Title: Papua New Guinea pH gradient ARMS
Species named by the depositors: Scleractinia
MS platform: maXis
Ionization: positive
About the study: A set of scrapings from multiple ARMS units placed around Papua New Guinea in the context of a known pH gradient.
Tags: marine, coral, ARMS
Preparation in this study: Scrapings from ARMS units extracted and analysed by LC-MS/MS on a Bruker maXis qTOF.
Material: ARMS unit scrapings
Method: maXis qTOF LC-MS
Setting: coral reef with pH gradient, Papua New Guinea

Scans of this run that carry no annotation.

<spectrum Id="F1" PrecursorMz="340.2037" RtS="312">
<mz_values>105.0670 127.0328 130.0863 131.0956 131.8966 141.0486 145.1026 178.0818 179.0845 182.9294 199.0906 216.9224 224.9445 244.1950 297.1302 303.9996 324.9102 331.2002</mz_values>
<intensity_values>14 10 100 9 7 11 11 9 7 11 9 11 10 15 7 9 8 8</intensity_values>
</spectrum>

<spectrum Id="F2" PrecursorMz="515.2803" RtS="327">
<mz_values>97.1029 111.1180 117.0576 139.0169 140.9093 175.9584 184.0754 185.0757 199.2057 201.0361 202.0813 203.0273 283.0577 305.1321 310.0571 332.2589 410.8793 497.2682</mz_values>
<intensity_values>13 24 16 100 11 11 12 12 20 84 12 16 11 12 11 12 12 11</intensity_values>
</spectrum>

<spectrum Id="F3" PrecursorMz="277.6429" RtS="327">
<mz_values>99.9870 104.1085 123.1179 125.9786 135.1137 138.0045 145.0140 151.0600 152.9567 167.0919 173.0665 176.9630 194.9336 194.9814 198.1119 210.0112 216.9812 259.1223</mz_values>
<intensity_values>88 49 57 56 48 56 75 43 51 43 48 45 100 58 52 52 43 52</intensity_values>
</spectrum>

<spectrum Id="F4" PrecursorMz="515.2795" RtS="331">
<mz_values>111.1123 117.9354 121.0704 124.9997 139.0148 149.1336 184.0733 185.0772 195.0454 199.2068 201.0345 256.9142 284.2421 330.9320 384.1312 403.2231 421.1074 446.2029</mz_values>
<intensity_values>4 4 4 8 11 5 100 11 4 4 4 4 4 5 4 9 5 5</intensity_values>
</spectrum>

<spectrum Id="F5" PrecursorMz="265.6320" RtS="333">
<mz_values>101.9490 104.1059 112.9908 125.0000 131.0039 136.9262 154.1973 162.9483 180.9572 181.0248 184.0408 184.0743 198.9724 206.9251 207.9972 240.0327 240.1000 258.0388</mz_values>
<intensity_values>28 66 100 71 46 41 34 47 45 39 75 83 37 33 30 40 50 28</intensity_values>
</spectrum>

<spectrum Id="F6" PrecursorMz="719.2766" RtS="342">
<mz_values>100.0308 226.9604 237.0104 320.1172 351.2144 366.8707 379.1663 391.0142 401.1343 409.0256 411.0235 415.9244 437.2061 442.0926 444.0614 554.2134 590.0879 719.2700</mz_values>
<intensity_values>11 10 23 8 8 7 7 13 8 100 9 11 8 8 7 7 7 9</intensity_values>
</spectrum>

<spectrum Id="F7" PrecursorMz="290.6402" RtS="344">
<mz_values>104.1042 112.9907 120.0892 125.0001 136.9324 149.0097 153.0218 162.9467 180.9572 181.0261 184.0744 210.9676 213.0937 223.0679 233.0881 240.0999 241.0990 252.0991</mz_values>
<intensity_values>32 20 14 41 13 12 13 29 29 12 95 18 15 13 14 100 14 14</intensity_values>
</spectrum>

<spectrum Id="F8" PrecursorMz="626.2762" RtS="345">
<mz_values>104.1067 158.9635 184.0697 240.1053 281.0920 296.0608 314.0700 327.1452 341.1840 381.2399 392.1335 444.2798 477.1669 524.2466 528.7239 580.2678 582.2643 626.2686</mz_values>
<intensity_values>100 25 46 29 25 28 29 24 48 31 27 26 45 47 37 84 25 24</intensity_values>
</spectrum>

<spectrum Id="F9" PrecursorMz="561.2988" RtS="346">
<mz_values>104.1095 139.0149 146.9804 147.1282 165.0018 184.0833 201.0336 240.1056 359.2582 360.2596 381.2351 382.2476 505.2314 505.3392 506.2364 507.4826 559.2794 561.2994</mz_values>
<intensity_values>5 6 17 4 4 5 17 5 13 5 10 5 100 5 18 7 5 16</intensity_values>
</spectrum>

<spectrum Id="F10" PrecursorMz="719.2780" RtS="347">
<mz_values>97.0263 104.1064 233.7509 237.0103 238.0256 311.2544 311.9204 312.2544 329.0524 345.9941 379.2481 391.0145 409.0227 409.9840 489.2588 516.3174 717.2813 719.2776</mz_values>
<intensity_values>20 15 20 100 24 28 15 25 23 16 16 31 91 18 15 32 18 53</intensity_values>
</spectrum>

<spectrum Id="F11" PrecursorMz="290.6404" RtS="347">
<mz_values>94.0733 104.1104 111.0809 112.9937 124.9995 139.0303 154.9413 162.9461 181.0272 183.0479 184.0737 212.9750 228.9767 240.0961 244.9265 252.0966 258.7136 281.0755</mz_values>
<intensity_values>32 32 38 55 47 32 33 32 66 35 95 35 37 100 35 34 39 34</intensity_values>
</spectrum>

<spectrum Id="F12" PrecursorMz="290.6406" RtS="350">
<mz_values>104.1075 112.9916 117.0711 118.9213 124.9991 136.9318 162.9467 166.0658 180.9548 184.0744 191.0745 192.9615 198.9682 208.0089 210.9666 216.9803 240.1002 258.0399</mz_values>
<intensity_values>53 87 18 15 29 12 36 19 17 100 13 28 20 13 27 14 17 22</intensity_values>
</spectrum>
